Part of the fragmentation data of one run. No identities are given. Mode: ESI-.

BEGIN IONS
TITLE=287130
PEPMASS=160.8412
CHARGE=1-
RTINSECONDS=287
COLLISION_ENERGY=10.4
103.0400 100
160.8410 79
142.9881 43
129.8657 37
116.0373 30
100.9969 28
119.0270 15
124.8833 6
143.8401 5
END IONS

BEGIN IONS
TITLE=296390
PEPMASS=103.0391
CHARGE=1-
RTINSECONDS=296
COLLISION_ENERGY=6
103.0400 100
103.0199 66
END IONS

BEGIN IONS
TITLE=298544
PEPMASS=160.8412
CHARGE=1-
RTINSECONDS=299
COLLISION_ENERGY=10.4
160.8409 100
109.8944 33
103.0225 25
129.8618 25
129.8425 20
118.0188 13
END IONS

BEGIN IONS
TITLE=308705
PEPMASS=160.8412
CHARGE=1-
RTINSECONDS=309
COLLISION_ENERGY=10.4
160.8415 100
149.1804 8
END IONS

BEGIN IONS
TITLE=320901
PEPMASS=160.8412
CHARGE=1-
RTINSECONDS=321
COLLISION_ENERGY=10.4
160.8434 100
143.8663 93
142.9905 25
143.8411 11
END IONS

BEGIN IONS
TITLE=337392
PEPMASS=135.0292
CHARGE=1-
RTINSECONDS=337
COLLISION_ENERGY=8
116.9942 100
END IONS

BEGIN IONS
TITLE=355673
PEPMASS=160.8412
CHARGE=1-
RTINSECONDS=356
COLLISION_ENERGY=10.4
160.8415 100
118.0305 37
119.0308 14
END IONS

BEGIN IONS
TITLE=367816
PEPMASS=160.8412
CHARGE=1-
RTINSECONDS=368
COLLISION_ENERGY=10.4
160.8401 100
118.0300 35
119.0118 8
END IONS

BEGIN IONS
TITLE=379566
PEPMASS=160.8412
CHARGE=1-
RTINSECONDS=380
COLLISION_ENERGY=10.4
160.8415 100
118.0340 22
END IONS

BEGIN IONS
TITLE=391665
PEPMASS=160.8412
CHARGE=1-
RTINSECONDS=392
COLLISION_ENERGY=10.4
125.8733 100
END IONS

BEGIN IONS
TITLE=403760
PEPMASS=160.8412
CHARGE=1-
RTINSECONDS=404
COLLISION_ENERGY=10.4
160.8407 100
118.0302 10
END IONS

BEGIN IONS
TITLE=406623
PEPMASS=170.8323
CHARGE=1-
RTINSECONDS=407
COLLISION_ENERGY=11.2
170.8295 100
154.9403 59
102.9978 55
134.8538 42
143.0299 39
119.0080 38
145.0379 34
118.0224 26
142.9696 24
136.8660 18
142.9988 10
143.0460 9
END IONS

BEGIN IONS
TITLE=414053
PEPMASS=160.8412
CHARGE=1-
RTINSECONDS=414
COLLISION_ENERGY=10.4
160.8410 100
160.7849 19
END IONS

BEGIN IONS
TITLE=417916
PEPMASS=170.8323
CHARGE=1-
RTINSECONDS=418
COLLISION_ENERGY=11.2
136.9148 100
115.0390 97
124.9961 55
120.9689 55
120.9882 42
154.9348 38
136.8416 19
136.9312 16
104.9969 7
END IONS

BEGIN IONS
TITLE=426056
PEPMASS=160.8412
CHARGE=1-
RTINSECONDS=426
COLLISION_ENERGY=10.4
160.8407 100
118.0302 16
118.9940 12
118.9700 6
104.0820 3
END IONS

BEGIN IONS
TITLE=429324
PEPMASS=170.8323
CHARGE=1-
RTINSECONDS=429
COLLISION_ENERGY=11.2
170.8319 100
115.0310 46
136.8624 29
122.9835 25
134.8659 19
152.9957 16
111.0803 11
154.9469 9
END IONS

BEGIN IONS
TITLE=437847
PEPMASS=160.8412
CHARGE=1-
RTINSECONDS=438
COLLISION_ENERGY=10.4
160.8422 100
145.8611 36
120.0091 7
END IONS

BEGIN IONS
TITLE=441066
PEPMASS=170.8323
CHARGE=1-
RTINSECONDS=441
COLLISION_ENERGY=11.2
170.8318 100
115.0410 34
101.0074 29
115.0202 26
155.0185 25
136.9353 13
104.9791 12
137.1798 7
136.8334 6
101.0291 2
115.0677 2
END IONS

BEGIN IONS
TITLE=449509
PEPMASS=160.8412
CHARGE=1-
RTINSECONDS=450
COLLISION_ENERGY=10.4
160.8424 100
118.0071 16
119.0042 11
116.9845 8
118.0186 6
END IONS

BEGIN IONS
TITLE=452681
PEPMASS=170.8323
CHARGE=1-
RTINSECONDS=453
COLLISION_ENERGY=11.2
115.0334 100
154.9478 76
142.1009 58
142.9863 28
END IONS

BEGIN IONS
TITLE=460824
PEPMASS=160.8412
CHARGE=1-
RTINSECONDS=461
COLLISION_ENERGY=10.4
160.8426 100
135.0069 42
119.0079 30
129.8657 22
118.0186 6
END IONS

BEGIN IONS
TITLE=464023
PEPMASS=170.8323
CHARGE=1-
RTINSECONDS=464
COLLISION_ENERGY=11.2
170.8329 100
136.8295 18
130.9632 17
END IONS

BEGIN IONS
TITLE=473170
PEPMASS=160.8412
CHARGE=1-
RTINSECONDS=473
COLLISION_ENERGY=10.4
160.8415 100
118.0090 14
118.0301 13
129.8499 3
END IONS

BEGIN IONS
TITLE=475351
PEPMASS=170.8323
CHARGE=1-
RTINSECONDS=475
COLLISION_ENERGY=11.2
170.8347 100
136.9297 45
128.0271 40
101.0038 26
154.9422 22
115.0406 18
142.9821 16
138.0008 16
136.8457 4
END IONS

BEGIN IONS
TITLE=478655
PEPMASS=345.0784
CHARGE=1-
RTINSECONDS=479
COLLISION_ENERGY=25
237.0912 100
345.0799 24
124.9892 22
238.0933 12
239.0893 7
218.9801 4
281.1165 4
281.0876 3
101.0587 3
238.0577 3
240.0871 3
106.9758 3
194.0512 3
235.0424 3
165.9846 3
239.0700 3
219.0834 3
142.9913 2
254.9805 2
123.9859 2
129.0904 2
221.0616 2
193.0610 2
161.8583 2
265.1037 2
240.9667 2
209.0525 2
151.0110 2
181.0405 2
207.0586 1
276.9867 1
112.9792 1
220.0499 1
278.9896 1
275.8465 1
121.0106 1
END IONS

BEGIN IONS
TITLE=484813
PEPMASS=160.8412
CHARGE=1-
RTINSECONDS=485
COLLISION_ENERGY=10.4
160.8408 100
127.8569 27
101.0038 16
107.0333 15
116.9769 11
END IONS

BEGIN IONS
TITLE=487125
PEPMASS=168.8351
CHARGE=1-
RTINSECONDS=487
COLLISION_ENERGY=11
168.8374 100
136.8580 43
151.0071 41
134.8578 40
135.9923 33
106.9826 28
130.9922 17
136.8334 11
END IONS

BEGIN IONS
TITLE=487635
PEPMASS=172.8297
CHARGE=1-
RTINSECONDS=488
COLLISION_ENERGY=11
130.9645 100
172.8285 93
132.9952 38
114.9831 33
118.9802 29
129.0324 27
138.8600 19
131.0347 17
142.1543 11
119.0184 10
119.0078 9
128.9469 7
162.1815 3
END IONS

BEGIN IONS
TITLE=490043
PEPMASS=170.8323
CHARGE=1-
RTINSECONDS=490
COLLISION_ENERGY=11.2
170.8307 100
106.9613 52
106.9810 44
151.0283 26
136.0053 25
133.0303 22
139.8651 21
163.0216 19
128.0312 13
164.0006 12
153.9822 6
108.9652 5
127.1226 4
130.9664 2
END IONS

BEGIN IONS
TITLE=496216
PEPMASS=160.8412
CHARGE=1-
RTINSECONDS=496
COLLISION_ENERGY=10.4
160.8409 100
106.8985 10
144.8619 7
END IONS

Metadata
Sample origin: Homo sapiens
Instrument: Agilent 6550 QTOF
This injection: method: HILIC negative mode; clinical group: unexplained infertility; material: follicular fluid; sample source: Follicular fluid; fertility status: UI
Dataset: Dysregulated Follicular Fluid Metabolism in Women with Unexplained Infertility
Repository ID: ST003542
